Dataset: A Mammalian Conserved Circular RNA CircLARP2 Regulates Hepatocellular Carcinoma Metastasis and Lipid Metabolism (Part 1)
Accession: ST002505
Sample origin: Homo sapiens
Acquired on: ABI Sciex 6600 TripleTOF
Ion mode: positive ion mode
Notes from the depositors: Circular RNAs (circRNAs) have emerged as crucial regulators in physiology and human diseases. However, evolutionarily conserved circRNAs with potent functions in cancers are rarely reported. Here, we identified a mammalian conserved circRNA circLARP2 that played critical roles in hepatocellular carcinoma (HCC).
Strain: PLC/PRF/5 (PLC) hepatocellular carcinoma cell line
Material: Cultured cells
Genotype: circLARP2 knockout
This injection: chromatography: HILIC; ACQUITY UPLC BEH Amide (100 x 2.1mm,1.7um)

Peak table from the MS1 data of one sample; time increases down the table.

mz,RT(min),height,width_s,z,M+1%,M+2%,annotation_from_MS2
475.297,0.40,4.1e4,3,1,18,-,
663.452,0.46,3.6e6,3,1,43,8,
607.391,0.46,4.5e5,3,1,36,7,
801.548,0.46,2.4e5,3,1,53,9,
684.199,0.46,1.2e5,3,1,61,52,
536.162,0.46,1.0e5,3,1,38,36,
680.475,0.46,9.6e4,3,1,48,-,
610.182,0.46,7.0e4,3,1,58,40,
551.326,0.46,6.8e4,3,1,46,-,
647.456,0.46,6.8e4,5,1,40,12,
463.446,0.46,6.5e4,3,1,30,-,
586.434,0.46,3.5e4,3,1,47,-,
708.508,0.46,2.7e4,3,1,58,16,
758.219,0.46,2.6e4,3,-,-,-,
759.216,0.46,2.5e4,3,1,54,34,
445.117,0.46,2.3e4,3,1,42,29,
685.434,0.46,2.2e4,3,-,-,-,
495.263,0.46,2.1e4,4,1,46,-,
219.174,0.47,1.6e6,3,1,13,1,
473.315,0.47,1.6e5,3,1,39,-,
391.281,0.47,7.7e4,3,1,27,-,
637.301,0.47,2.9e4,4,1,39,-,
417.255,0.47,2.4e4,3,1,34,-,
149.023,0.48,2.8e5,3,1,8,-,
205.086,0.48,1.6e5,3,1,8,-,C12H13O3+
358.980,0.48,1.1e5,3,1,17,62,
279.157,0.48,9.2e4,3,1,19,-,
251.980,0.48,2.0e4,4,-,-,-,
512.499,0.49,8.8e4,3,-,-,-,C32H66NO3+
540.534,0.49,8.0e4,3,1,38,-,
167.069,0.49,5.9e4,2,-,-,-,
195.099,0.49,5.7e4,2,-,-,-,
340.352,0.49,4.8e4,4,-,-,-,
568.563,0.49,3.5e4,4,1,49,9,
338.340,0.50,3.5e6,3,1,18,-,
376.259,0.50,1.9e6,3,1,19,2,
244.190,0.50,2.1e5,3,1,14,-,C13H26NO3+
321.316,0.50,1.0e5,3,-,-,-,
421.314,0.50,7.2e4,3,-,-,-,
191.143,0.50,5.5e4,5,-,-,-,
366.370,0.50,3.2e4,4,-,-,-,
250.176,0.50,2.5e4,3,-,-,-,
254.211,0.50,2.0e4,4,-,-,-,
282.278,0.51,2.2e6,3,1,19,-,
228.196,0.51,4.2e5,3,1,15,-,C13H26NO2+
226.179,0.51,3.1e5,3,-,-,-,
485.286,0.51,2.7e5,3,1,36,3,C29H41O6+
393.285,0.51,2.5e5,3,1,27,-,
398.240,0.51,1.4e5,3,1,24,-,
284.293,0.51,1.4e5,3,-,-,-,
310.308,0.51,9.1e4,4,1,21,-,
208.169,0.51,7.5e4,3,-,-,-,
209.152,0.51,7.5e4,3,1,14,-,C13H21O2+
352.318,0.51,7.1e4,5,1,23,-,
173.131,0.51,6.9e4,3,-,-,-,
265.251,0.51,6.3e4,5,-,-,-,
193.158,0.51,5.6e4,3,1,18,-,
191.141,0.51,5.5e4,5,-,-,-,
354.332,0.51,5.3e4,4,-,-,-,C22H44NO2+
227.162,0.51,5.0e4,3,-,-,-,
502.311,0.51,4.7e4,2,-,-,-,
198.183,0.51,4.6e4,3,-,-,-,
175.146,0.51,4.3e4,6,-,-,-,
507.268,0.51,4.2e4,3,1,38,-,
163.148,0.51,3.3e4,3,-,-,-,
133.101,0.51,2.9e4,3,-,-,-,
414.211,0.51,2.8e4,3,-,-,-,
368.314,0.51,2.5e4,3,-,-,-,
322.314,0.51,2.5e4,4,-,-,-,
685.430,0.51,2.4e4,5,1,44,-,
408.305,0.51,2.3e4,3,-,-,-,
181.157,0.51,2.1e4,3,-,-,-,
341.305,0.53,1.3e6,3,1,22,-,
313.273,0.53,8.4e5,3,1,16,-,C19H37O3+
280.262,0.53,2.7e5,5,1,19,-,
256.262,0.53,2.4e5,3,1,17,-,
359.313,0.53,2.3e5,3,1,23,-,MG 18:0; C21H42O4 [M+H]+
336.323,0.53,1.7e5,5,1,25,-,C22H42NO+
331.283,0.53,1.2e5,3,1,19,-,
267.266,0.53,1.1e5,3,-,-,-,
217.107,0.53,1.0e5,4,-,-,-,
381.296,0.53,5.1e4,3,-,-,-,
263.234,0.53,4.3e4,4,1,22,-,C18H31O+
249.256,0.53,2.7e4,3,-,-,-,
109.100,0.53,2.5e4,6,-,-,-,
155.106,0.53,2.4e4,5,-,-,-,
173.079,0.53,2.3e4,4,-,-,-,
342.305,0.54,1.9e5,6,-,-,-,
296.257,0.54,9.0e4,3,-,-,-,C18H34NO2+
239.235,0.54,5.8e4,4,-,-,-,
328.318,0.54,5.2e4,2,-,-,-,C20H42NO2+
373.294,0.54,4.4e4,2,-,-,-,
319.297,0.54,3.1e4,4,1,32,-,
200.198,0.54,2.8e4,3,-,-,-,
353.264,0.54,2.2e4,3,-,-,-,
272.258,0.55,2.8e5,2,1,16,-,C16H34NO2+
356.065,0.55,6.0e4,3,-,-,-,
254.246,0.55,5.9e4,2,-,-,-,C16H32NO+
294.242,0.55,3.6e4,3,-,-,-,
278.249,0.55,3.5e4,5,-,-,-,
357.297,0.55,3.5e4,3,-,-,-,
415.208,0.55,2.8e4,2,-,-,-,
301.292,0.55,2.3e4,4,-,-,-,
265.200,0.55,2.1e4,2,-,-,-,
387.308,0.56,1.2e5,2,-,-,-,
251.184,0.56,4.7e4,3,-,-,-,
278.247,0.56,4.2e4,4,-,-,-,
288.252,0.56,4.1e4,4,-,-,-,
491.452,0.56,2.9e4,4,-,-,-,C31H59N2O2+
512.413,0.56,2.6e4,3,-,-,-,
556.437,0.56,2.5e4,2,-,-,-,
309.224,0.56,2.3e4,2,-,-,-,
219.111,0.57,3.1e4,5,-,-,-,
237.169,0.57,2.9e4,5,-,-,-,
600.464,0.57,2.1e4,2,-,-,-,
325.247,0.57,2.1e4,3,-,-,-,
760.583,0.59,1.8e6,4,-,-,-,
758.568,0.59,5.4e5,3,1,42,-,C42H80NO8P [M+H]+
786.600,0.59,5.2e5,3,1,43,14,
746.577,0.59,1.3e5,3,1,40,-,
784.580,0.59,9.4e4,3,1,45,-,
782.565,0.59,9.1e4,3,1,43,-,
744.582,0.59,7.7e4,3,1,47,-,
792.586,0.59,5.0e4,3,-,-,-,
184.072,0.59,4.9e4,6,1,6,-,
790.573,0.59,4.8e4,4,1,49,-,
716.550,0.59,4.7e4,4,1,44,-,PC O-32:2; C40H78NO7P [M+H]+
772.584,0.59,4.1e4,3,1,46,-,C43H83NO8P+
780.546,0.59,3.0e4,3,1,54,-,C42H80NNaO8P+
768.584,0.59,2.9e4,3,-,-,-,
774.594,0.59,2.8e4,3,1,39,-,
818.599,0.59,2.3e4,4,-,-,-,
732.552,0.60,9.9e5,3,1,39,9,
762.592,0.60,1.4e5,3,1,17,-,
706.535,0.60,8.2e4,3,1,43,-,
704.519,0.60,7.4e4,3,1,33,-,
730.534,0.60,7.2e4,3,1,48,-,
718.566,0.60,6.7e4,3,1,44,-,
756.549,0.60,3.2e4,3,1,43,-,
678.503,0.60,2.4e4,3,1,45,-,
754.534,0.60,2.2e4,4,1,49,-,
358.367,0.61,1.8e5,5,1,26,-,C22H48NO2+
356.351,0.61,1.1e5,6,1,19,-,
330.336,0.62,8.0e5,3,1,18,2,C20H44NO2+
290.266,0.62,9.7e4,3,-,-,-,
316.319,0.62,5.7e4,4,1,17,-,
374.361,0.62,2.4e4,4,1,31,-,
302.305,0.63,1.4e6,3,1,15,-,
367.130,0.63,7.7e4,4,1,19,7,
346.329,0.63,5.2e4,4,1,17,3,
318.299,0.64,2.9e5,3,1,18,2,
362.324,0.64,5.2e4,3,-,-,-,
288.288,0.64,4.1e4,4,-,-,-,
274.274,0.65,3.1e6,3,1,12,1,
703.571,0.65,1.7e5,3,1,39,15,
701.556,0.65,3.4e4,3,1,38,-,C39H77N2O6P [M+H]+
338.340,0.69,9.5e4,13,1,25,-,
219.173,0.69,2.9e4,11,-,-,-,
256.262,0.69,2.7e4,11,-,-,-,
246.242,0.73,1.3e5,7,1,16,2,C14H32NO2+
288.289,0.78,3.6e4,13,1,21,-,
134.080,0.83,1.1e5,6,1,7,-,C5H12NO3+
74.060,0.83,2.0e4,8,1,6,-,
116.070,0.84,8.1e4,6,1,6,-,C5H10NO2+
79.021,0.91,9.1e4,7,1,3,6,
123.054,1.00,2.3e6,8,1,6,-,Nicotinamide; C6H6N2O [M+H]+
80.049,1.00,7.2e4,8,1,8,-,
243.087,1.00,3.0e4,7,-,-,-,
195.121,1.02,2.1e4,12,-,-,-,
201.159,1.07,2.1e4,9,1,18,-,C10H21N2O2+
356.350,1.08,8.0e4,6,1,23,-,
358.367,1.10,1.7e5,5,1,22,3,
120.065,1.11,3.4e4,10,1,6,-,
239.148,1.12,1.2e5,12,1,12,2,
330.336,1.14,7.7e5,5,1,17,2,C20H44NO2+
355.062,1.16,1.1e5,38,1,23,-,
316.320,1.16,4.9e4,6,1,19,-,
302.305,1.20,1.0e6,5,1,17,2,
130.085,1.21,5.1e4,13,-,-,-,
283.175,1.23,1.7e5,15,1,15,3,C12H26O7 [M+H]+
300.199,1.23,5.4e4,14,1,16,-,C12H26O7 [M+NH4]+
288.286,1.23,3.4e4,8,1,29,-,
346.332,1.24,3.5e4,5,1,23,-,
274.274,1.27,2.9e6,8,1,15,2,
318.299,1.33,1.9e5,7,1,20,4,
362.323,1.37,2.9e4,8,1,26,-,
344.226,1.38,1.1e5,15,1,14,-,
246.242,1.40,4.3e5,7,1,14,2,C14H32NO2+
327.200,1.40,9.1e4,15,1,15,-,
150.054,1.47,3.1e4,17,1,11,-,
388.252,1.51,7.2e4,18,1,17,4,
371.226,1.51,3.1e4,17,1,18,4,
218.211,1.55,1.4e5,16,1,14,2,
298.096,1.61,6.9e5,15,1,10,-,
262.237,1.62,5.6e4,17,1,17,2,
432.278,1.62,4.6e4,16,1,21,5,
300.094,1.65,2.3e4,16,1,19,5,
290.269,1.66,1.6e5,11,1,17,2,
136.061,1.66,6.2e4,15,1,7,-,
152.069,1.79,1.2e5,28,-,-,-,C8H10NO2+
476.305,1.79,3.0e4,12,1,21,5,
170.081,1.87,2.3e5,27,-,-,-,pyridoxine; C8H11NO3 [M+H]+
282.279,1.87,4.3e4,6,1,19,3,
134.060,1.87,3.6e4,30,-,-,-,
202.179,1.89,3.4e4,10,1,13,-,4-Hydroxy-1-(2-hydroxyethyl)-2;2;6;6-tetramethylpiperidine; C11H23NO2 [M+H]+
226.180,1.92,2.4e4,11,1,16,-,
304.298,1.93,2.5e4,6,1,22,3,C21H38N [M]+
758.567,2.06,8.4e4,13,1,39,-,
732.552,2.12,1.8e5,12,1,41,10,
167.092,2.13,5.6e4,11,1,9,-,
234.185,2.17,5.4e4,6,1,13,-,
367.131,2.19,1.9e5,12,1,16,5,
160.042,2.22,3.7e4,10,1,8,5,
176.070,2.22,2.6e4,9,1,11,-,C10H10NO2+
286.310,2.23,9.4e4,4,1,18,2,
335.105,2.23,3.3e4,11,1,19,6,Penicillin G; C16H18N2O4S [M+H]+
258.278,2.28,1.6e5,4,1,15,1,
790.572,2.31,5.9e4,4,1,43,-,PC O-38:7; C46H80NO7P [M+H]+
818.600,2.31,2.2e4,6,1,50,-,
792.587,2.32,5.0e4,6,1,42,-,
766.571,2.32,3.7e4,5,1,44,-,
832.582,2.32,3.3e4,5,1,52,-,C48H82NO8P [M+H]+
794.599,2.33,2.6e4,6,1,42,-,
806.567,2.34,8.9e4,4,1,48,-,
810.595,2.34,2.3e4,6,1,41,-,
230.247,2.35,3.6e5,3,1,12,1,
808.579,2.35,6.3e4,6,1,42,-,
770.602,2.35,2.7e4,6,1,42,-,
768.584,2.35,2.6e4,6,1,49,-,
782.565,2.36,8.9e4,6,1,43,-,
744.586,2.36,7.1e4,5,1,39,-,
780.546,2.38,2.1e4,8,1,49,-,C44H78NO8P [M+H]+
786.600,2.39,5.5e5,5,1,40,12,
784.582,2.39,8.4e4,5,1,45,-,
716.555,2.39,4.0e4,5,1,42,-,PC O-32:2; C40H78NO7P [M+H]+
772.586,2.39,4.0e4,4,1,41,-,
758.567,2.40,4.2e5,5,1,40,-,
774.595,2.40,2.3e4,6,1,44,19,
756.552,2.41,2.2e4,5,1,50,-,PC 34:3; C42H78NO8P [M+H]+
760.585,2.42,1.5e6,5,1,39,8,
184.072,2.42,4.1e4,9,-,-,-,
130.158,2.43,1.4e5,4,1,9,-,
730.535,2.43,6.2e4,5,1,45,-,
718.565,2.43,5.3e4,6,1,45,31,C40H80NO7P [M+H]+
747.570,2.43,3.8e4,4,-,-,-,
732.552,2.44,9.1e5,5,1,39,10,
754.533,2.45,3.0e4,7,1,50,-,
704.520,2.46,7.5e4,5,1,44,-,C38H75NO8P+
706.533,2.47,1.2e5,6,1,36,10,C38H76NO8P [M+H]+
678.504,2.50,4.8e4,4,1,34,8,C36H72NO8P [M+H]+
367.131,2.53,3.3e4,6,1,19,7,
176.070,2.56,3.6e4,8,1,13,2,C10H10NO2+
335.105,2.58,5.1e4,8,1,17,5,Penicillin G; C16H18N2O4S [M+H]+
160.042,2.58,5.0e4,7,1,6,4,
357.087,2.59,6.8e4,6,1,16,4,
318.300,2.61,2.2e4,4,1,25,-,
650.439,2.64,5.7e4,4,1,29,7,
725.554,2.67,2.3e4,13,-,-,-,
426.357,2.78,1.2e5,4,1,27,-,C25H48NO4+
114.065,2.81,6.4e5,9,1,4,-,C4H8N3O+
227.124,2.81,4.0e4,8,1,12,-,
268.103,2.82,4.4e6,10,1,9,1,
400.342,2.82,2.7e5,3,1,23,3,C23H46NO4+
398.323,2.83,6.8e4,4,-,-,-,CAR 16:1; C23H43NO4 [M+H]+
398.145,2.85,2.2e4,7,-,-,-,
136.061,2.86,2.3e5,12,-,-,-,
210.132,2.86,4.3e4,12,-,-,-,
290.121,2.88,2.4e4,6,1,14,-,
372.308,2.89,1.3e5,3,1,26,-,
729.582,2.90,4.2e4,4,1,40,-,
508.371,2.90,3.0e4,6,1,31,-,
152.069,2.91,3.3e4,3,1,7,-,
703.573,2.92,2.6e6,4,1,41,9,
701.555,2.92,2.9e5,3,1,42,-,
184.073,2.92,1.7e5,4,1,6,-,
689.555,2.94,1.4e5,5,1,42,8,
675.541,2.95,3.1e5,4,1,39,8,
309.125,2.95,9.1e4,7,1,16,5,
344.278,2.96,2.7e4,4,1,24,-,
506.357,2.97,3.9e4,4,1,32,-,
569.337,2.97,2.1e4,5,-,-,-,
466.326,2.98,4.0e4,3,1,27,-,
480.342,3.01,1.4e5,3,1,24,5,
164.055,3.03,3.9e4,15,-,-,-,
568.339,3.05,2.3e5,3,1,31,-,LPC 22:6; C30H50NO7P [M+H]+
550.384,3.05,3.0e4,4,1,32,28,LPC 20:1; C28H56NO7P [M+H]+
570.349,3.06,7.8e4,3,1,26,10,
544.337,3.07,1.0e5,4,1,31,-,
546.351,3.07,3.4e4,5,1,36,-,
522.354,3.10,2.1e6,4,1,27,14,
542.317,3.10,2.3e4,5,1,35,-,C26H50NNaO7P+
520.336,3.12,1.2e5,4,1,32,-,LPC 18:2; C26H50NO7P [M+H]+
438.294,3.12,4.4e4,4,1,24,4,LPE O-16:1; C21H44NO6P [M+H]+
510.350,3.12,4.1e4,3,1,26,5,
309.125,3.13,2.8e5,4,1,16,5,
508.338,3.13,6.1e4,3,1,30,-,
496.338,3.14,1.7e6,4,1,23,4,LPC 16:0; C24H50NO7P [M+H]+
570.337,3.14,2.3e4,4,1,33,10,
508.371,3.15,3.6e4,3,-,-,-,
494.323,3.16,7.4e5,3,1,21,-,
217.107,3.16,2.5e4,7,1,16,-,
526.290,3.18,3.8e4,4,1,28,18,
468.306,3.20,1.3e5,3,1,19,3,C22H47NO7P+
238.106,3.20,2.2e4,6,1,15,-,C12H15NO4 [M+H]+
388.225,3.20,2.1e4,5,1,20,6,
480.308,3.22,4.5e4,4,1,16,-,C23H46NO7P [M+H]+
74.095,3.23,1.8e5,4,1,4,-,
233.095,3.25,2.8e4,8,1,13,6,
651.533,3.26,3.2e4,4,1,42,-,
627.533,3.28,4.6e5,4,1,39,20,
625.517,3.28,3.0e5,4,1,37,-,C39H70NaO4+
599.503,3.30,9.5e4,3,1,39,-,
601.515,3.31,5.9e4,4,1,35,-,
603.533,3.32,1.9e5,4,1,36,8,
575.502,3.35,5.9e4,4,1,38,-,
577.517,3.36,3.9e4,4,1,32,7,
160.075,3.37,3.0e4,3,1,11,-,
158.117,3.37,2.6e4,4,1,7,-,
277.118,3.38,4.2e4,4,1,15,-,
229.027,3.40,4.1e4,4,1,9,-,C8H9N2O4S+
247.107,3.48,2.1e5,4,1,12,1,N-Acetyltryptophan; C13H14N2O3 [M+H]+
201.101,3.48,7.0e4,4,1,13,-,
188.070,3.48,5.8e4,3,-,-,-,
229.096,3.48,5.2e4,4,1,14,-,
205.097,3.48,3.5e4,4,1,12,-,
263.069,3.48,3.4e4,3,1,11,-,
159.091,3.48,2.8e4,3,1,11,-,
377.143,3.49,2.9e4,4,1,19,2,C17H21N4O6+
104.106,3.51,3.2e6,3,1,5,-,
219.078,3.56,3.1e4,7,1,12,-,C8H15N2O3S+
137.045,3.59,3.3e5,5,1,5,-,
275.142,3.70,4.3e4,3,1,14,-,
233.058,3.72,3.4e4,7,1,12,5,C8H13N2O4S+
332.164,3.73,2.4e5,5,1,14,4,
254.102,3.74,2.6e5,4,1,11,2,C12H16NO5+
136.075,3.74,2.3e5,4,-,-,-,
210.078,3.74,2.0e5,4,1,8,4,
208.097,3.74,1.6e5,4,1,11,-,
205.063,3.74,6.4e4,4,-,-,-,
165.054,3.74,4.9e4,4,1,9,-,C9H9O3+
236.091,3.74,2.6e4,5,1,14,-,
119.048,3.74,2.2e4,4,1,9,-,
91.053,3.74,2.2e4,4,1,8,-,
224.092,3.76,2.7e5,4,1,10,1,
178.086,3.76,2.5e5,4,1,10,-,C10H12NO2+
182.081,3.76,1.9e5,4,1,9,-,
206.081,3.76,5.7e4,4,1,11,-,
243.133,3.76,2.5e4,4,-,-,-,C11H19N2O4+
169.060,3.77,4.8e4,4,1,7,-,
666.432,3.77,2.7e4,3,1,34,9,
215.048,3.78,1.5e5,4,1,9,5,C8H11N2O3S+
275.158,3.78,2.1e4,4,1,16,-,
191.048,3.87,2.9e5,4,1,7,4,C6H11N2O3S+
88.021,3.87,3.2e4,4,1,4,4,C3H6NS+
137.070,3.89,3.1e5,11,1,7,-,
246.169,3.91,4.2e5,8,1,12,-,
233.058,3.95,2.4e4,5,1,10,-,C8H13N2O4S+
256.104,3.99,8.5e4,4,1,8,2,
278.085,3.99,2.2e4,5,1,15,3,
235.073,4.00,5.3e4,4,1,9,4,C8H15N2O4S+
176.036,4.00,2.1e4,6,1,7,5,C6H10NO3S+
260.073,4.02,3.0e4,4,1,11,-,
244.062,4.04,5.3e4,4,1,9,-,
222.079,4.04,4.5e4,4,1,10,-,
341.303,4.04,3.4e4,4,1,21,-,
583.321,4.04,3.2e4,4,1,26,6,
238.092,4.04,3.0e4,6,1,17,2,
255.040,4.04,2.1e4,4,-,-,-,
215.048,4.05,1.1e5,4,1,9,-,
169.060,4.05,3.6e4,4,1,7,-,
276.049,4.06,6.2e4,5,1,9,6,
232.154,4.13,5.4e5,4,1,8,1,C11H22NO4+
233.155,4.13,4.7e4,6,1,11,-,
120.079,4.14,4.5e5,5,1,7,-,C8H10N+
166.086,4.14,2.1e5,6,1,8,1,Phenylalanine; C9H11NO2 [M+H]+
270.109,4.14,1.1e5,4,1,11,8,
211.036,4.14,3.9e4,4,1,11,8,
103.053,4.14,3.8e4,5,1,7,-,
648.064,4.15,4.7e4,4,1,33,33,
687.074,4.15,3.4e4,3,1,33,36,
445.031,4.15,3.3e4,4,1,20,21,
241.998,4.16,4.4e5,6,1,7,12,
188.070,4.16,2.0e5,4,1,11,-,
260.053,4.16,1.5e5,7,1,8,8,
281.008,4.16,1.3e5,6,1,9,13,
205.096,4.16,5.1e4,5,1,15,-,
543.007,4.16,4.0e4,5,1,14,32,
582.017,4.16,2.2e4,3,1,24,28,
204.086,4.17,5.4e4,5,-,-,-,
138.054,4.17,2.7e4,5,1,8,-,
186.075,4.17,2.7e4,5,1,9,-,
104.106,4.18,3.1e5,6,1,5,-,
437.950,4.18,5.0e4,8,1,14,28,
339.973,4.18,2.4e4,6,1,13,32,
509.023,4.21,5.4e4,5,1,19,25,
411.047,4.21,2.8e4,5,1,19,23,
580.096,4.21,2.5e4,4,1,25,-,
132.100,4.22,1.0e5,5,1,7,-,
86.095,4.22,8.4e4,5,1,5,-,
475.038,4.23,1.6e5,5,1,15,25,
